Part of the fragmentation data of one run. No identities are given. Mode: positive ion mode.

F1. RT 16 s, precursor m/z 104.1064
87.040 13
104.106 100

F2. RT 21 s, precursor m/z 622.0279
210.927 5
212.924 4
232.921 5
245.941 4
246.918 3
248.908 5
249.961 3
252.917 3
311.947 3
330.962 5
372.950 3
392.028 3
396.963 3
475.971 3
476.178 3
477.985 11
584.522 3
622.029 100

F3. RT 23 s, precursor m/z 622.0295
128.988 3
162.018 2
167.941 3
186.962 3
244.920 3
246.920 3
247.935 4
289.945 4
306.944 3
331.949 3
336.941 5
351.973 3
380.871 3
413.976 2
531.769 2
540.001 11
558.013 5
622.027 100

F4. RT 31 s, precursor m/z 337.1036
163.042 5
166.960 8
232.047 9
254.846 12
254.890 8
268.943 8
274.978 8
277.081 7
277.846 7
279.957 10
285.008 7
289.934 7
290.929 13
314.137 9
316.858 9
324.905 12
324.935 12
337.101 100

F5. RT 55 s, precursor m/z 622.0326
167.998 4
185.955 4
206.982 5
234.916 4
243.942 7
247.926 6
274.923 11
287.955 5
289.941 4
312.953 4
336.944 5
351.957 6
455.994 7
477.984 4
540.006 15
558.017 8
562.423 6
622.026 100

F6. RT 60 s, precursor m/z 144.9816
84.960 4
85.027 9
121.878 3
121.939 6
121.967 100
122.020 5
123.969 23
124.104 3
126.953 5
127.038 6
131.964 14
133.961 7
144.980 65

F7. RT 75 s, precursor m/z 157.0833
106.978 6
124.999 9
133.967 9
139.955 7
145.940 9
146.930 15
157.083 100

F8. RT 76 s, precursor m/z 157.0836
109.005 8
111.983 5
115.964 7
126.949 5
128.949 10
135.942 4
139.077 5
142.956 8
157.084 100

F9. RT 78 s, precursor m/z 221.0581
105.031 3
108.070 2
116.981 3
127.147 2
139.931 3
167.005 3
176.074 3
180.013 3
180.111 3
185.084 6
186.088 10
187.094 4
190.969 2
199.981 4
214.946 3
221.061 100

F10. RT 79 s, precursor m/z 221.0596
105.026 8
121.960 8
124.074 7
159.967 9
165.089 8
167.011 9
173.039 9
178.121 6
185.078 5
186.089 14
187.929 10
188.970 5
196.955 7
198.983 7
201.060 7
209.048 12
219.147 9
221.060 100

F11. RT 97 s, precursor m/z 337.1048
119.086 5
204.997 10
207.022 6
212.150 5
221.047 5
263.076 5
266.991 7
293.890 5
295.078 7
314.949 6
320.016 10
327.188 8
327.899 7
327.954 7
329.927 7
332.868 6
335.222 5
337.103 100

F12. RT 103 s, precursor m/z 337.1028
96.994 58
147.043 76
179.003 88
212.023 67
223.132 97
243.074 70
245.906 70
252.983 82
259.997 45
266.957 55
270.983 67
271.077 45
294.213 76
295.830 61
299.920 42
307.948 61
317.056 88
330.882 100

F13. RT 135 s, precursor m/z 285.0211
80.052 7
85.063 10
108.044 26
129.014 12
137.044 8
156.012 100
157.021 7
157.997 8
161.097 8
173.956 8
190.971 9
232.032 7
285.023 57

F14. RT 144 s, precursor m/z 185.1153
119.057 9
125.059 5
133.120 7
135.968 6
141.960 5
143.971 4
144.003 9
144.960 5
154.961 4
161.065 8
162.007 8
163.112 10
163.941 10
176.995 8
181.128 6
181.810 6
181.950 4
185.117 100

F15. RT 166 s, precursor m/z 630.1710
85.027 22
129.054 28
153.006 13
177.051 15
195.032 15
261.013 10
303.086 100
304.085 20
331.096 23
333.040 11
359.055 17
377.056 25
449.146 21
465.143 36
466.138 16
476.113 54
611.200 16
630.163 51

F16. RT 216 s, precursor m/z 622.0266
150.894 5
225.928 6
265.954 7
269.943 5
274.917 5
292.924 5
293.104 5
314.949 5
346.701 5
351.970 5
364.878 5
379.164 5
384.834 5
413.987 7
477.993 10
535.565 6
540.081 5
622.032 100

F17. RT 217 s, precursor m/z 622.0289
168.009 4
247.941 4
251.928 4
265.948 6
271.122 4
289.094 5
289.943 7
331.958 8
349.961 5
377.977 4
420.769 5
427.969 6
457.983 4
475.991 4
477.980 6
540.009 20
559.645 4
622.032 100

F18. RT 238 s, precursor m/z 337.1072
114.971 16
160.987 16
167.008 11
183.046 14
189.021 9
271.978 9
281.074 6
290.870 11
337.102 100

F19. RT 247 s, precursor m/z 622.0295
204.019 4
225.925 5
267.938 4
332.961 5
334.938 6
357.041 5
393.950 8
413.976 6
416.970 5
476.551 6
477.994 8
505.575 5
529.894 5
540.012 17
541.002 12
558.038 6
569.582 5
622.030 100

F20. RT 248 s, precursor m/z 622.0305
177.054 6
204.959 6
247.929 16
262.951 9
264.936 6
267.939 9
287.948 5
290.006 11
290.933 7
317.725 6
324.949 6
331.068 5
351.958 7
414.024 7
444.773 7
510.876 6
540.009 15
622.029 100

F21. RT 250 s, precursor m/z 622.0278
204.980 6
227.929 6
245.941 11
274.922 5
277.924 5
289.947 6
311.947 5
347.389 5
353.963 6
393.974 6
395.963 5
473.016 5
475.996 6
477.987 8
494.275 5
532.934 4
540.012 15
622.027 100

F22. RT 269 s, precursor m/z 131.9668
112.040 16
120.974 14
121.964 100
123.959 13

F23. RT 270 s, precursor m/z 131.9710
107.953 5
114.094 7
121.965 100
123.966 5

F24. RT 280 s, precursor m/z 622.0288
167.965 11
177.053 11
191.980 12
205.977 7
229.922 6
243.940 9
251.951 10
254.925 8
263.923 9
349.960 7
378.916 9
393.969 12
426.399 8
455.987 6
477.984 14
558.006 8
619.364 8
622.030 100

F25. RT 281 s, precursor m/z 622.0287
164.953 7
177.057 7
210.948 13
219.951 8
229.919 9
269.965 7
336.955 7
373.957 7
388.996 7
413.987 12
439.789 7
441.107 6
455.997 8
459.831 7
497.419 8
540.010 10
562.600 13
622.029 100

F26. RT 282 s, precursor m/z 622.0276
163.005 7
207.986 10
236.980 8
246.922 13
253.008 8
267.939 11
288.968 9
289.939 12
331.951 10
335.169 11
455.985 11
476.007 9
499.300 8
521.487 9
539.990 10
540.432 11
541.004 8
622.030 100

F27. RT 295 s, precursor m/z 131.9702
86.098 9
87.073 8
113.953 5
118.912 12
121.966 100
122.011 11
122.093 4
122.941 4
123.962 22

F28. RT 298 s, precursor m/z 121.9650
98.947 5
103.946 5
110.940 7
121.965 100

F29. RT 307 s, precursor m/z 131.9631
103.958 10
113.959 8
121.967 100
131.961 14

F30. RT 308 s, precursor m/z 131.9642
103.955 11
121.939 4
121.966 100
131.963 15

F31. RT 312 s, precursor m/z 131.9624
97.990 6
121.024 10
121.964 100
129.059 8

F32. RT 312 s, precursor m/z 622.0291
115.999 5
122.001 5
164.961 6
177.051 7
185.956 6
210.915 6
213.103 6
229.919 5
247.939 6
248.914 6
250.950 6
329.949 5
332.908 5
393.974 5
479.705 6
498.984 6
540.013 14
622.032 100

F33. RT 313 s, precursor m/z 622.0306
223.939 6
226.933 6
266.989 6
278.890 7
285.952 8
309.953 11
332.937 10
343.281 8
367.004 6
373.974 6
390.777 9
393.973 9
419.318 7
534.049 7
540.013 29
559.018 7
616.842 6
622.035 100

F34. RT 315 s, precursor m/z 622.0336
116.988 10
128.006 9
170.985 7
185.961 6
217.105 9
225.923 6
246.935 6
276.898 6
289.940 12
351.968 7
355.210 7
372.969 6
399.347 6
409.980 6
457.997 6
479.010 7
539.978 7
622.031 100

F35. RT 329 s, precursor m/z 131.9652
107.940 5
113.967 10
121.964 100
131.968 16

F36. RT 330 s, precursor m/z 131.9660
107.935 11
108.917 13
113.966 8
121.965 100
122.018 8

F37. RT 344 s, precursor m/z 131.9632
89.907 10
107.018 8
109.938 7
111.876 6
121.967 100
123.966 5
131.963 17

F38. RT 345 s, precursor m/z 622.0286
140.995 11
177.053 9
181.962 11
226.832 13
244.932 16
245.929 9
259.899 10
268.931 10
311.018 10
393.892 9
419.880 16
434.422 10
447.347 12
456.852 18
543.639 10
554.731 10
560.108 11
622.026 100

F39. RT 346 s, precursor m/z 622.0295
141.054 8
207.955 6
229.951 7
245.058 10
246.924 10
317.951 10
319.153 7
328.982 7
393.966 7
398.397 9
412.778 7
434.996 7
455.894 8
480.858 7
483.170 7
540.009 7
598.417 7
622.030 100

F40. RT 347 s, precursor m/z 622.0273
184.979 13
185.950 21
227.925 10
245.938 12
247.941 12
249.112 9
252.932 12
331.955 10
351.936 10
393.973 13
417.880 10
490.820 12
491.295 10
507.883 10
540.028 18
558.005 26
611.350 10
622.031 100

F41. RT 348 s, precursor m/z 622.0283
164.020 7
185.117 7
185.959 9
248.928 7
265.949 6
267.947 7
270.059 6
274.927 8
292.954 8
311.963 7
339.410 9
393.972 8
433.910 6
463.034 7
495.946 7
520.462 7
540.012 15
622.027 100

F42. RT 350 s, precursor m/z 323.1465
101.947 9
113.054 16
129.934 17
161.033 14
187.970 11
211.893 9
230.931 7
264.004 6
303.031 11
316.890 14
316.933 9
321.129 15
323.150 100

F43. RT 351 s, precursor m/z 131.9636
121.966 100
123.939 10
123.964 5
125.002 6

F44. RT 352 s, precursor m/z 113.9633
91.001 100
100.950 10
103.011 16
104.008 16
107.942 7
113.963 88

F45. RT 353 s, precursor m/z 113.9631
91.001 37
92.000 60
93.013 21
100.006 33
103.008 26
108.968 25
113.962 100

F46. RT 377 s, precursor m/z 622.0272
138.068 10
185.945 11
189.004 12
212.910 8
244.924 8
274.937 17
291.940 13
332.942 7
363.072 12
409.049 10
442.025 8
455.113 9
455.994 8
471.046 8
514.610 9
538.647 10
558.022 8
622.030 100

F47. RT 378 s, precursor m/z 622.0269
223.933 10
228.919 9
228.966 8
244.052 8
245.915 7
246.928 11
248.930 10
248.980 10
263.948 9
291.943 9
292.933 7
309.943 8
419.040 8
419.080 9
480.950 9
486.507 7
522.808 8
622.034 100

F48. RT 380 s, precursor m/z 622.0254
225.928 8
229.919 8
243.944 8
247.938 8
254.865 8
256.073 8
289.949 8
372.133 10
393.959 8
421.512 10
423.902 9
433.809 12
435.029 7
455.998 12
457.962 8
477.978 9
555.972 7
622.032 100

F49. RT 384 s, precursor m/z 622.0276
182.970 8
191.964 9
223.078 8
226.977 11
244.919 7
244.942 9
247.946 7
248.915 11
249.893 9
349.961 8
382.861 7
385.003 10
443.750 7
476.839 7
477.982 8
566.769 8
615.143 9
622.030 100

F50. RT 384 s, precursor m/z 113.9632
81.987 14
90.949 37
91.999 16
94.006 12
100.005 18
104.008 24
112.029 19
113.965 100

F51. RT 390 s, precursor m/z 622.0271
155.865 11
245.939 7
246.927 9
263.931 16
270.001 7
289.942 15
290.926 12
292.865 8
302.108 9
334.831 10
367.240 11
463.168 9
477.985 13
486.009 9
520.083 10
553.970 7
597.738 8
622.029 100

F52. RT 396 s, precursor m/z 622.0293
205.016 6
215.121 9
248.926 7
252.856 11
272.956 8
287.948 6
290.009 6
330.375 9
331.938 7
367.385 11
393.955 9
436.897 14
455.988 12
496.961 6
517.767 6
531.735 6
564.453 7
622.032 100

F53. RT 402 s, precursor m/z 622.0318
108.080 7
191.010 9
204.070 8
243.941 8
245.941 10
332.918 7
333.950 7
379.919 7
389.037 9
413.965 9
414.362 9
459.827 11
470.821 7
475.994 14
540.001 14
554.158 9
565.482 7
622.027 100

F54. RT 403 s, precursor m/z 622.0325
188.008 10
202.941 10
232.922 8
245.936 14
267.944 8
307.960 8
311.913 9
335.887 8
358.383 8
360.084 8
408.144 9
442.147 8
515.726 9
555.455 8
561.031 8
579.958 9
596.994 8
622.032 100

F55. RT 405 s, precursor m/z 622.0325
177.054 7
187.945 7
198.964 7
285.114 6
297.032 6
297.186 10
331.956 9
336.909 6
351.966 5
371.978 8
375.894 6
387.015 8
475.993 5
535.733 10
581.169 8
596.446 6
617.006 6
622.029 100

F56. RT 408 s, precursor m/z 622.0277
201.951 7
244.929 6
246.923 7
250.911 8
287.954 7
360.375 9
370.847 8
372.869 8
428.883 7
432.825 10
449.826 10
467.043 10
468.568 8
540.017 10
558.020 9
576.857 12
620.164 7
622.029 100

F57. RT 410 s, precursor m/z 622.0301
134.113 13
167.940 13
205.915 12
212.919 13
246.921 14
287.950 22
327.293 17
332.935 12
333.925 12
333.957 12
348.025 12
494.852 14
532.313 13
539.999 31
557.994 12
574.755 13
582.402 15
622.030 100

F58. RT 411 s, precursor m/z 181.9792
89.938 11
102.963 12
105.032 11
132.941 15
139.925 47
140.924 12
140.959 20
141.006 14
141.959 100
154.021 10
157.932 23
157.975 20
158.969 19
159.965 36
171.955 11
173.973 12
175.987 19
176.976 10

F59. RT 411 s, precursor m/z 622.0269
174.092 12
207.922 14
208.924 11
296.820 8
309.953 8
321.877 11
351.967 7
391.991 10
415.216 8
417.015 7
428.827 8
475.997 8
477.983 15
478.977 8
506.459 7
531.998 9
599.248 9
622.031 100

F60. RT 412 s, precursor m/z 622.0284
142.017 8
160.923 7
212.920 7
250.839 7
250.905 8
279.871 7
290.925 11
333.953 9
416.942 9
437.097 12
448.063 7
500.589 10
533.660 8
540.011 10
546.946 9
583.459 8
584.452 8
622.024 100

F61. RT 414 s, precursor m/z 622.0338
213.972 13
216.887 10
262.001 9
293.006 10
339.892 16
367.094 11
373.961 12
393.965 16
413.967 16
459.368 10
461.419 15
498.830 12
540.003 18
547.996 10
560.708 13
581.015 12
598.956 14
622.042 100

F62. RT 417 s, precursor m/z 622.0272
107.082 10
167.936 9
212.919 8
241.949 10
273.103 9
274.932 10
289.991 12
331.973 8
335.342 9
364.857 9
413.980 9
456.985 10
461.348 11
531.947 8
540.020 10
542.120 11
551.685 13
622.033 100

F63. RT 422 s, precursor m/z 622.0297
212.915 11
219.069 11
227.039 13
241.951 9
245.931 9
267.940 10
350.947 9
362.371 14
388.854 10
390.122 9
402.864 9
415.953 9
459.182 12
472.894 12
542.008 10
558.008 13
577.156 12
622.033 100

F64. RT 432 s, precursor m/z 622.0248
184.949 68
209.058 59
210.919 53
226.907 56
245.936 68
246.924 85
250.904 59
290.916 53
300.785 76
347.113 68
352.939 62
414.271 100
435.982 76
486.160 68
497.973 65
532.019 65
538.801 68
585.973 65

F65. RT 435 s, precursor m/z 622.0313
137.091 9
155.980 11
185.973 7
228.913 7
288.932 7
297.103 7
319.882 7
329.952 12
352.939 11
371.968 11
373.963 8
404.078 8
440.367 7
456.525 8
458.370 11
477.367 12
583.128 8
622.024 100

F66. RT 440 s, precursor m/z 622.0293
144.952 9
185.951 7
225.929 9
225.965 11
230.851 11
231.017 9
250.989 11
254.791 9
260.942 8
263.950 8
393.969 11
413.975 7
432.809 9
435.985 8
455.975 8
522.372 8
573.791 9
622.032 100

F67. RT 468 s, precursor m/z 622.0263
205.958 10
277.949 8
285.963 9
297.008 9
357.091 7
359.365 11
365.014 8
379.389 11
383.428 9
393.971 7
451.997 10
467.836 7
511.029 9
554.492 10
585.323 8
588.655 8
602.994 8
622.022 100

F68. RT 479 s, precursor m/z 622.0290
189.184 10
206.991 14
228.900 9
245.936 15
290.997 10
444.892 12
478.001 15
489.073 10
523.463 11
531.503 12
533.635 10
534.824 10
560.042 10
583.464 10
583.661 13
588.602 11
619.408 15
622.029 100

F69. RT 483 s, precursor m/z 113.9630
90.945 15
90.999 96
91.998 13
97.874 15
100.008 34
100.948 12
102.002 14
103.011 14
113.964 100

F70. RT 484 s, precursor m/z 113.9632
80.929 11
90.947 21
91.000 82
92.003 10
100.007 47
103.007 6
104.013 12
107.943 7
113.962 100

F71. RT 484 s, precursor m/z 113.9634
89.947 14
90.947 21
91.000 57
92.001 57
100.007 20
100.942 13
102.008 32
103.010 68
104.011 17
108.954 10
113.962 100

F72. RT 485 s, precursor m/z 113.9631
82.000 16
82.994 5
90.948 32
91.000 77
91.999 7
100.005 17
100.991 10
103.007 24
104.009 23
108.008 9
111.013 10
113.963 100

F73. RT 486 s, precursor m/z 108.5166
87.003 100
89.951 45
96.008 43
97.010 80
97.953 32
98.954 30
99.947 52

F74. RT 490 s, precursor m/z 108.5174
77.992 42
87.004 100
87.062 52
96.009 92
98.012 76
99.946 31
100.936 15

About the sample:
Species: Citrus sinensis
Acquired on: maXis 4G
Study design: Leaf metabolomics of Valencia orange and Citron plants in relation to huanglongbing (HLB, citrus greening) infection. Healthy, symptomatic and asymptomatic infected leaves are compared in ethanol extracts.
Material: leaf
Extract: ethanol
Strain: Valencia orange
Data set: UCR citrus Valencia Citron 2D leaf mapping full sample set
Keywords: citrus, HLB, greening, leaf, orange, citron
